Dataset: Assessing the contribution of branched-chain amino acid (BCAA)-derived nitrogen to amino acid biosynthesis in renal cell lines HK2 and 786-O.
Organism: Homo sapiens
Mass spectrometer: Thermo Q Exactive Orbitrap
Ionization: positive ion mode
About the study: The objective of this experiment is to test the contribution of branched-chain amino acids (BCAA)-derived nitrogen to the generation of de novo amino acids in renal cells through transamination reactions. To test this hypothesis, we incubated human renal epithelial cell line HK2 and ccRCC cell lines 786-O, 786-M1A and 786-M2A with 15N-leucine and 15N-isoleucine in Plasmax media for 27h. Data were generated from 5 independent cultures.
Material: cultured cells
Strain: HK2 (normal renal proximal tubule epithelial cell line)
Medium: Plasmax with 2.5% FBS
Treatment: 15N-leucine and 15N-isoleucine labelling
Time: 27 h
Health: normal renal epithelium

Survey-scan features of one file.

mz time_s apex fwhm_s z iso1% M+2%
128.947 1043 2.0e6 13 - - -
212.032 1043 1.6e6 20 1 7 -
309.202 1044 3.5e6 34 - - -
128.969 1045 1.3e6 9 - - -
128.948 1047 3.0e6 11 - - -
128.948 1048 3.3e6 15 - - -
130.957 1048 2.9e6 20 - - -
128.957 1048 2.8e6 19 - - -
168.945 1049 6.5e7 20 1 1 -
208.938 1049 1.2e7 19 1 2 1
548.863 1049 9.9e6 15 1 7 5
212.935 1049 5.3e6 19 1 2 -
658.772 1049 2.9e6 13 1 7 -
442.899 1049 2.0e6 18 1 5 -
128.968 1049 1.8e6 13 - - -
720.773 1049 1.8e6 13 1 8 -
234.917 1050 1.2e8 19 1 2 1
318.899 1050 3.8e7 19 1 4 2
402.881 1050 1.9e7 16 1 6 -
380.899 1050 1.5e7 16 1 6 3
252.927 1050 1.3e7 19 1 3 -
526.881 1050 1.2e7 16 1 8 5
464.881 1050 1.2e7 16 1 7 4
486.863 1050 1.1e7 15 1 6 4
570.845 1050 9.1e6 15 - - -
632.845 1050 8.6e6 15 1 10 5
654.827 1050 6.4e6 15 1 8 4
716.827 1050 6.3e6 14 1 12 5
508.845 1050 5.9e6 16 1 7 5
314.902 1050 5.7e6 16 - - -
358.891 1050 5.6e6 16 1 4 -
610.863 1050 4.9e6 16 1 9 6
694.845 1050 4.7e6 14 1 8 6
530.827 1050 4.1e6 15 1 7 -
676.809 1050 4.1e6 15 1 12 7
358.917 1050 3.7e6 19 - - -
614.809 1050 3.6e6 14 1 8 -
592.801 1050 2.4e6 13 - - -
354.894 1050 2.4e6 16 - - -
698.790 1050 2.2e6 14 1 14 -
398.884 1050 1.6e6 16 - - -
128.953 1052 4.4e8 22 1 1 -
274.909 1052 8.7e7 19 1 3 1
340.881 1052 3.6e7 16 1 3 2
296.917 1052 2.2e7 19 1 4 2
380.873 1052 1.9e7 16 1 4 2
446.844 1052 1.3e7 16 1 5 -
424.863 1052 1.3e7 16 1 5 3
552.808 1052 7.2e6 15 1 7 -
486.837 1052 7.1e6 16 1 8 4
592.827 1052 5.3e6 15 1 8 2
636.790 1052 3.4e6 14 1 7 -
738.809 1052 3.0e6 13 1 14 -
420.865 1052 2.8e6 15 - - -
106.971 1053 1.3e6 23 - - -
128.939 1055 2.2e6 6 - - -
78.955 1055 1.9e6 5 - - -
648.819 1058 2.0e6 12 1 11 10
586.819 1058 1.8e6 12 - - -
524.819 1058 1.7e6 10 - - -
502.811 1058 1.6e6 13 - - -
356.854 1059 7.7e6 13 1 3 8
396.847 1059 5.1e6 13 1 4 6
462.818 1059 2.7e6 13 1 6 10
502.837 1059 2.6e6 12 1 7 -
480.855 1059 2.4e6 13 1 8 12
440.837 1059 2.4e6 12 1 3 -
564.837 1059 2.2e6 13 1 9 12
128.949 1059 1.8e6 5 - - -
568.782 1059 1.8e6 9 - - -
670.801 1059 1.7e6 10 1 12 13
290.883 1060 1.6e7 14 1 3 7
334.873 1060 7.7e6 14 1 4 7
418.855 1060 3.7e6 13 1 6 6
268.901 1060 3.5e6 14 1 4 -
542.855 1060 2.6e6 14 1 9 9
224.912 1060 2.3e6 15 - - -
250.891 1062 2.6e7 14 1 2 7
184.919 1062 1.5e7 17 - - -
312.891 1062 4.0e6 15 1 4 7
396.873 1062 3.1e6 14 1 5 -
144.927 1063 8.0e7 17 1 1 7
306.857 1063 4.4e6 13 1 3 19
372.828 1063 2.5e6 12 - - -
350.847 1063 2.3e6 13 1 4 13
228.909 1063 1.5e6 15 - - -
412.821 1063 1.4e6 12 - - -
266.865 1064 6.9e6 14 1 3 15
200.893 1066 4.0e6 14 - - -
78.955 1066 3.3e6 18 - - -
160.901 1067 1.6e7 15 1 1 15
94.929 1067 2.1e6 10 - - -
176.875 1068 1.4e6 13 - - -
250.050 1073 4.9e6 80 - - -
325.176 1073 1.7e6 24 - - -
135.101 1077 1.4e6 50 - - -
139.017 1102 2.3e6 37 - - -
139.017 1111 2.5e6 5 - - -
139.017 1118 2.6e6 9 - - -
135.101 1118 1.6e6 64 - - -
139.017 1125 2.5e6 6 - - -
114.091 1137 2.7e6 204 - - -
135.101 1142 1.4e6 9 - - -
139.017 1150 2.6e6 23 - - -
135.101 1169 1.5e6 29 - - -
139.017 1171 3.1e6 25 1 5 -
135.101 1193 1.4e6 13 - - -
104.070 1207 2.9e6 171 - - -
139.017 1207 2.7e6 14 - - -
135.101 1207 1.5e6 22 - - -
135.101 1226 1.5e6 17 - - -
139.017 1231 2.8e6 27 - - -
135.101 1234 1.5e6 12 - - -
139.017 1238 2.7e6 6 - - -
287.221 1246 5.4e6 319 - - -
305.250 1246 2.6e6 291 - - -
135.101 1246 1.4e6 10 - - -
139.017 1252 2.7e6 6 - - -
97.991 1253 1.5e6 158 - - -
234.076 1256 5.6e6 105 1 8 -
139.017 1257 2.7e6 8 - - -
135.101 1257 1.6e6 10 - - -
212.094 1261 3.1e7 243 1 7 -
304.247 1263 1.5e7 311 - - -
139.017 1264 2.3e6 106 - - -
194.084 1270 6.0e6 223 1 8 5
199.169 1271 8.6e6 333 - - -
111.116 1271 2.8e6 172 - - -
135.101 1273 1.5e6 43 - - -
276.195 1278 4.1e6 21 1 17 2
288.252 1283 5.1e6 14 1 18 -
310.234 1283 2.1e6 16 1 18 -
316.283 1287 1.7e6 14 1 20 -
163.132 1291 1.9e6 215 - - -
83.060 1391 1.5e6 8 - - -
100.112 1406 1.4e6 27 - - -
83.060 1406 1.4e6 13 - - -
228.268 1414 1.8e6 26 - - -
83.060 1421 1.6e6 13 - - -
100.112 1421 1.6e6 15 - - -
100.112 1434 1.5e6 10 - - -
100.112 1446 1.5e6 23 - - -
83.060 1467 1.8e6 45 - - -
